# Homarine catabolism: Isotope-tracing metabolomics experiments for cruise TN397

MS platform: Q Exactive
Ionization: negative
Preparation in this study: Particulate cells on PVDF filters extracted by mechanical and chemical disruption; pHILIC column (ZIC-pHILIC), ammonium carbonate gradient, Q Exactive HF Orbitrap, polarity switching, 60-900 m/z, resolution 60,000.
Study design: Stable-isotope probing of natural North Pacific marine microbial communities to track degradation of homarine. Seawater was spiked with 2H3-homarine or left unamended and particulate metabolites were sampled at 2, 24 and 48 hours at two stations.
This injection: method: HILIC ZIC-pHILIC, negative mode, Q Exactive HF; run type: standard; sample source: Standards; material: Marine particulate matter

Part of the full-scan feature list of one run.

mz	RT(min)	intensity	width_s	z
336.3277	5.12	1.0e5	11	-
97.0032	5.12	7.8e4	8	-
61.0096	5.12	7.8e4	20	-
179.0933	5.12	6.7e4	33	-
214.0802	5.13	1.4e5	13	-
131.0705	5.15	1.6e5	44	-
142.0402	5.16	1.8e5	42	-
146.0545	5.16	1.5e5	18	-
114.9353	5.16	1.3e5	26	-
205.0728	5.16	8.7e4	15	-
124.0588	5.16	6.7e4	21	-
197.0577	5.16	6.6e4	13	-
218.0681	5.16	6.3e4	5	-
183.0671	5.18	1.6e5	30	-
147.0304	5.18	1.4e5	55	-
196.0625	5.18	1.4e5	23	-
237.0893	5.18	9.0e4	18	-
241.0845	5.18	7.8e4	12	-
177.0777	5.19	4.5e5	19	-
146.0716	5.19	4.2e5	18	-
116.0244	5.19	4.0e5	33	-
198.0782	5.19	3.4e5	15	-
107.0370	5.19	2.7e5	19	-
184.0624	5.19	2.7e5	10	-
146.0352	5.19	2.4e5	35	-
191.0934	5.19	1.6e5	13	-
201.0779	5.19	1.6e5	11	-
156.0560	5.19	1.6e5	16	-
203.0935	5.19	1.6e5	10	-
201.0891	5.19	1.3e5	13	-
176.0572	5.19	1.1e5	25	-
229.0844	5.19	1.0e5	13	-
137.0712	5.19	9.6e4	10	-
187.0983	5.19	8.7e4	20	-
223.0736	5.19	8.4e4	20	-
197.0830	5.19	7.9e4	12	-
185.0463	5.19	6.9e4	11	-
257.1160	5.19	6.8e4	9	-
195.0672	5.19	5.8e4	9	-
176.0460	5.19	5.8e4	15	-
106.0604	5.19	4.3e4	5	-
108.0557	5.21	4.9e5	37	-
135.0667	5.21	4.0e5	37	-
98.0237	5.21	3.4e5	61	-
73.0158	5.21	3.0e5	49	-
123.0667	5.21	2.9e5	12	-
84.0192	5.21	2.8e5	37	-
108.0386	5.21	2.7e5	14	-
190.0730	5.21	2.6e5	22	-
98.0349	5.21	2.5e5	18	-
113.0346	5.21	2.3e5	47	-
166.0616	5.21	2.2e5	16	-
151.0618	5.21	2.2e5	5	-
137.0348	5.21	2.1e5	11	-
213.0891	5.21	2.1e5	15	-
158.0716	5.21	2.0e5	18	-
79.0290	5.21	1.9e5	12	-
188.0936	5.21	1.8e5	13	-
117.0198	5.21	1.8e5	16	-
174.0667	5.21	1.6e5	16	-
134.0589	5.21	1.5e5	21	-
227.1050	5.21	1.5e5	22	-
189.0890	5.21	1.4e5	13	-
199.0621	5.21	1.2e5	13	-
92.0260	5.21	9.6e4	12	-
96.0445	5.21	9.4e4	27	-
108.0323	5.21	9.3e4	7	-
215.1047	5.21	8.4e4	7	-
252.1007	5.21	8.1e4	5	-
251.1052	5.21	8.0e4	10	-
141.0661	5.21	7.8e4	13	-
149.0713	5.21	7.8e4	9	-
125.0541	5.21	6.5e4	9	-
160.0873	5.21	6.1e4	9	-
243.1000	5.25	1.0e5	34	-
164.0653	5.25	8.6e4	14	-
108.0445	5.25	7.3e4	13	-
82.0481	5.25	6.7e4	21	-
173.0463	5.27	1.9e5	19	-
61.0269	5.29	1.4e5	47	-
178.0728	5.29	9.8e4	17	-
193.0727	5.29	9.0e4	14	-
149.0542	5.29	8.9e4	26	-
164.0570	5.29	8.8e4	10	-
96.0193	5.29	7.0e4	14	-
135.0434	5.30	1.7e5	17	-
80.9157	5.31	7.1e4	12	-
197.0424	5.33	1.9e5	12	-
138.0188	5.35	9.3e4	43	-
221.1545	5.35	5.3e4	9	-
94.0287	5.36	2.0e5	72	-
61.0170	5.37	1.6e5	7	-
151.0506	5.37	7.2e4	12	-
218.1046	5.39	9.6e4	14	-
158.0353	5.39	7.0e4	22	-
203.0569	5.39	5.6e4	8	-
96.9838	5.40	8.2e4	8	-
117.9277	5.40	6.6e4	20	-
85.0032	5.40	6.0e4	13	-
100.0030	5.40	5.4e4	9	-
137.0348	5.42	1.5e5	11	-
119.0479	5.42	6.7e4	19	-
97.0397	5.43	4.4e5	19	-
184.0624	5.43	2.4e5	9	-
216.0890	5.43	2.0e5	9	-
210.0785	5.43	1.9e5	6	-
204.0887	5.43	1.8e5	4	-
228.0889	5.43	1.6e5	8	-
122.0714	5.43	1.5e5	26	-
199.0735	5.43	1.4e5	15	-
187.0734	5.43	1.3e5	51	-
61.0361	5.43	1.2e5	21	-
146.0464	5.43	1.1e5	14	-
112.0394	5.43	1.1e5	17	-
229.0843	5.43	1.1e5	13	-
110.0237	5.43	1.1e5	33	-
230.1048	5.43	1.0e5	37	-
134.0589	5.43	1.0e5	13	-
191.0571	5.43	9.1e4	25	-
241.0845	5.43	8.7e4	14	-
200.0575	5.43	8.7e4	27	-
227.1050	5.43	8.1e4	17	-
180.0774	5.43	7.6e4	28	-
178.0617	5.43	7.1e4	19	-
82.9599	5.43	6.6e4	25	-
164.0652	5.43	6.4e4	8	-
114.0550	5.43	5.1e4	19	-
131.0605	5.43	5.0e4	10	-
158.0546	5.43	4.8e4	8	-
123.9456	5.43	4.2e4	11	-
187.0617	5.45	2.5e5	105	-
155.0356	5.45	1.5e5	5	-
211.0736	5.45	1.4e5	28	-
149.0825	5.45	1.3e5	9	-
176.0938	5.45	1.1e5	6	-
159.0305	5.45	1.0e5	8	-
147.0556	5.45	9.5e4	7	-
182.0467	5.45	9.2e4	13	-
193.0728	5.45	8.9e4	12	-
223.0735	5.45	8.9e4	7	-
68.0243	5.45	8.7e4	12	-
141.0661	5.45	7.7e4	10	-
137.0711	5.45	7.6e4	9	-
199.0621	5.45	7.0e4	7	-
242.1048	5.45	5.8e4	9	-
123.0384	5.45	5.5e4	6	-
197.0828	5.45	5.4e4	9	-
178.0728	5.45	4.8e4	9	-
146.0239	5.45	4.1e4	13	-
165.0409	5.47	5.9e4	5	-
214.1095	5.47	5.2e4	4	-
104.0244	5.48	1.8e5	11	-
187.0814	5.51	6.5e4	10	-
83.0433	5.53	6.7e4	19	-
108.0444	5.53	4.4e4	6	-
117.0547	5.54	1.5e5	10	-
189.0890	5.56	5.9e4	16	-
93.0276	5.57	7.4e4	9	-
96.9590	5.60	8.2e4	6	-
116.9335	5.60	4.8e4	8	-
210.0593	5.63	1.5e5	18	-
336.3279	5.63	6.6e4	19	-
80.0107	5.63	6.5e4	10	-
257.0783	5.63	4.6e4	5	-
119.0354	5.65	7.4e4	12	-
93.0197	5.65	6.5e4	23	-
193.0727	5.65	5.1e4	9	-
99.0440	5.65	5.0e4	14	-
96.0193	5.65	5.0e4	9	-
170.9963	5.66	9.0e4	44	-
179.0569	5.68	5.1e4	8	-
171.1384	5.69	9.5e4	35	-
227.2017	5.69	5.1e4	11	-
61.0012	5.71	4.6e5	4	-
61.0360	5.72	1.4e5	22	-
117.0912	5.72	5.0e4	11	-
157.0862	5.72	4.2e4	8	-
113.0540	5.74	1.4e5	17	-
143.0706	5.74	1.2e5	37	-
311.1692	5.74	6.2e4	10	-
61.0270	5.75	1.6e5	21	-
212.0180	5.75	4.2e4	9	-
146.0545	5.80	1.0e5	15	-
211.0735	5.80	6.9e4	7	-
201.0890	5.80	6.8e4	7	-
164.0458	5.80	6.5e4	6	-
213.0893	5.81	1.4e5	3	-
155.0355	5.81	9.7e4	14	-
223.0737	5.81	4.6e4	10	-
100.0030	5.83	5.2e4	10	-
168.0772	5.83	5.1e4	7	-
101.0426	5.84	7.3e4	10	-
226.9667	5.84	5.7e4	5	-
239.1400	5.86	8.7e4	48	-
68.0243	5.86	7.5e4	7	-
110.0237	5.86	7.0e4	19	-
96.9838	5.86	6.6e4	30	-
117.0547	5.87	2.3e5	34	-
101.0418	5.89	9.6e4	21	-
112.0393	5.89	6.2e4	12	-
